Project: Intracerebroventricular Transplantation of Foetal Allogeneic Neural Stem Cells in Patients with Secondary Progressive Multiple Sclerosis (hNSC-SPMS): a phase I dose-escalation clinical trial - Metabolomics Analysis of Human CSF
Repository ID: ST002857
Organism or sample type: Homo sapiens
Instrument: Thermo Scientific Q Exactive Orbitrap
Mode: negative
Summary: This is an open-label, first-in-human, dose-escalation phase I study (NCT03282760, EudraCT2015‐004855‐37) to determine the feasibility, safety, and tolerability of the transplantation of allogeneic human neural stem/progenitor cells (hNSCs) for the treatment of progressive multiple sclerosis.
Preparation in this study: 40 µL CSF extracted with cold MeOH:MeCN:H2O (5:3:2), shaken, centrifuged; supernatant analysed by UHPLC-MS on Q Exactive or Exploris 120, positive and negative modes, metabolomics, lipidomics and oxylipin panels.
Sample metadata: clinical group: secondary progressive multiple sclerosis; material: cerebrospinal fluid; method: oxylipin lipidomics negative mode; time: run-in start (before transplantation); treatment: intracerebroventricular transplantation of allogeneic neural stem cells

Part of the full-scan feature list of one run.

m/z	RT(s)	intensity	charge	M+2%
303.989	247	4.1e4	-	-
431.033	247	2.4e5	1	19
285.207	247	1.5e5	1	-
419.051	247	1.4e5	1	19
747.376	247	9.3e4	1	13
315.022	247	8.3e4	-	-
289.937	247	4.7e4	-	-
247.170	247	4.1e4	-	-
307.190	247	2.8e4	-	-
329.074	247	4.5e4	-	-
391.286	248	7.2e4	1	-
525.042	248	5.1e4	1	-
422.328	248	5.8e4	1	-
431.318	248	2.4e4	-	-
393.151	249	6.1e4	-	-
387.134	249	2.3e4	-	-
475.307	249	1.1e5	1	-
497.289	249	7.2e4	1	-
315.135	249	3.0e4	-	-
317.107	249	2.3e4	-	-
277.145	249	8.3e4	-	-
311.063	249	4.8e4	1	-
465.278	249	2.3e4	-	-
575.070	250	2.1e4	-	-
387.239	250	6.9e4	1	-
499.072	250	3.6e4	-	-
375.146	250	2.4e4	-	-
199.170	250	2.3e4	-	-
513.059	251	3.2e5	1	23
423.010	251	1.9e5	1	15
304.964	251	1.9e5	-	-
232.924	251	1.0e5	-	-
557.086	251	8.0e4	1	-
495.049	251	7.9e4	1	22
627.037	251	6.3e4	-	-
512.978	251	5.7e4	-	-
350.970	251	5.5e4	-	-
434.962	251	4.3e4	-	-
347.012	251	4.2e4	-	-
305.964	251	3.8e4	-	-
530.050	251	3.6e4	-	-
274.972	251	3.5e4	-	-
507.028	251	3.4e4	1	-
284.974	251	2.8e4	-	-
517.031	251	2.6e4	-	-
436.959	251	2.2e4	-	-
380.997	251	2.1e4	-	-
313.182	251	2.8e4	-	-
204.940	251	2.5e4	-	-
271.228	252	1.3e5	-	-
385.307	252	3.3e4	-	-
795.376	252	2.7e4	1	-
327.094	252	2.1e4	-	-
292.995	253	2.7e4	-	-
425.054	253	2.3e5	1	52
323.107	253	7.2e4	-	-
479.108	253	3.8e4	-	-
325.104	253	3.3e4	-	-
377.162	253	2.6e4	-	-
401.123	253	2.5e4	-	-
429.047	253	2.4e4	-	-
499.073	254	2.3e5	1	49
349.055	254	1.2e5	1	37
283.086	254	1.1e5	-	-
435.082	254	7.8e4	-	-
226.987	254	7.7e4	-	-
233.028	254	6.1e4	-	-
367.014	254	3.6e4	-	-
269.034	254	3.1e4	-	-
439.054	254	2.8e4	-	-
381.054	254	2.6e4	-	-
272.231	254	2.5e4	-	-
503.067	254	2.5e4	-	-
265.599	254	2.5e4	-	-
179.082	254	2.3e4	-	-
223.376	254	1.7e5	1	11
365.141	254	1.0e5	1	-
291.016	254	9.6e4	-	-
222.683	254	7.6e4	-	-
222.678	254	7.5e4	-	-
355.112	254	3.4e4	-	-
558.017	254	2.3e4	-	-
319.123	254	3.0e4	-	-
373.213	254	2.5e4	-	-
451.230	254	2.5e4	-	-
383.242	255	1.5e5	1	-
243.197	255	4.3e4	-	-
351.231	255	2.3e4	-	-
517.031	255	2.1e4	-	-
559.385	256	7.9e4	1	-
284.974	256	5.8e4	-	-
127.086	256	2.5e4	-	-
385.260	256	2.3e4	-	-
313.239	256	7.4e4	1	-
229.180	256	3.8e4	-	-
445.085	256	2.6e5	1	24
509.101	256	1.2e5	1	25
463.096	256	1.1e5	1	24
553.127	256	3.4e4	-	-
321.174	256	2.9e4	-	-
299.149	257	7.4e4	-	-
173.030	257	2.1e4	-	-
375.025	257	1.1e5	1	19
409.022	257	8.2e4	1	56
441.033	257	2.9e4	-	-
527.021	257	3.1e5	1	31
297.244	257	2.9e5	1	-
357.014	257	1.6e5	1	-
436.971	257	1.0e5	1	18
311.223	257	7.4e4	-	-
573.027	257	6.8e4	1	37
562.998	257	4.7e4	-	-
377.039	257	3.7e4	-	-
595.009	257	3.6e4	-	-
564.996	257	3.4e4	-	-
416.375	257	3.0e4	-	-
365.231	257	2.7e4	-	-
171.138	257	2.4e4	-	-
509.010	257	2.3e4	-	-
223.376	258	9.6e4	-	-
195.014	258	3.1e4	-	-
167.019	258	2.2e5	-	-
485.020	258	5.8e4	-	-
299.223	258	5.0e4	-	-
168.019	258	2.3e4	-	-
282.995	259	1.1e5	-	-
404.338	259	7.9e4	1	-
307.047	259	6.5e4	-	-
433.012	259	4.0e4	-	-
365.035	259	3.5e4	-	-
393.105	259	3.0e4	-	-
233.028	259	3.0e4	-	-
283.994	259	2.4e4	-	-
479.018	259	2.4e4	-	-
541.037	259	2.2e4	-	-
427.050	260	4.2e4	-	-
300.026	260	2.7e5	-	-
301.023	260	2.1e5	-	-
317.071	260	1.7e5	-	-
415.318	260	1.7e5	1	-
150.988	260	1.1e5	-	-
627.165	260	1.1e5	1	36
269.034	260	9.0e4	-	-
387.097	260	8.5e4	1	-
425.054	260	7.8e4	-	-
242.038	260	6.6e4	-	-
313.656	260	6.3e4	-	-
381.054	260	6.2e4	-	-
243.036	260	5.9e4	-	-
519.103	260	4.4e4	-	-
558.017	260	4.2e4	-	-
525.041	260	3.6e4	-	-
413.003	260	3.1e4	-	-
458.001	260	2.2e4	-	-
255.135	260	2.0e4	-	-
403.110	260	5.7e4	-	-
312.506	260	3.6e4	-	-
363.077	260	3.6e4	-	-
318.980	260	3.5e4	-	-
292.995	260	3.2e4	-	-
472.339	260	3.1e4	-	-
527.075	260	3.0e4	-	-
382.053	260	2.8e4	-	-
353.049	260	2.7e4	-	-
415.004	260	2.3e4	-	-
509.064	260	2.3e4	-	-
316.948	260	2.2e4	-	-
217.112	260	2.0e4	-	-
463.059	261	1.3e5	1	21
517.046	261	6.3e4	1	51
459.007	261	6.0e4	-	-
437.025	261	3.3e4	-	-
409.273	261	8.9e4	1	35
299.259	261	3.6e4	-	-
521.083	262	2.4e5	1	30
585.099	262	1.2e5	1	26
575.070	262	7.7e4	1	68
291.161	262	3.2e4	-	-
456.345	262	2.9e4	-	-
629.126	262	2.3e4	-	-
449.061	262	4.5e4	-	-
226.987	262	4.4e4	-	-
435.296	262	3.1e4	-	-
367.014	262	2.7e4	-	-
407.257	262	1.2e5	-	-
279.164	262	7.4e4	-	-
312.498	262	3.1e4	-	-
302.023	262	2.3e4	-	-
436.082	263	4.0e4	-	-
379.156	263	6.4e4	-	-
137.026	264	3.0e5	-	-
357.014	264	2.9e5	1	-
224.031	264	2.5e5	-	-
152.967	264	1.9e5	-	-
166.775	264	1.3e5	-	-
477.129	264	1.2e5	-	-
164.588	264	1.0e5	-	-
136.047	264	7.8e4	-	-
165.556	264	7.7e4	-	-
378.276	264	7.3e4	-	-
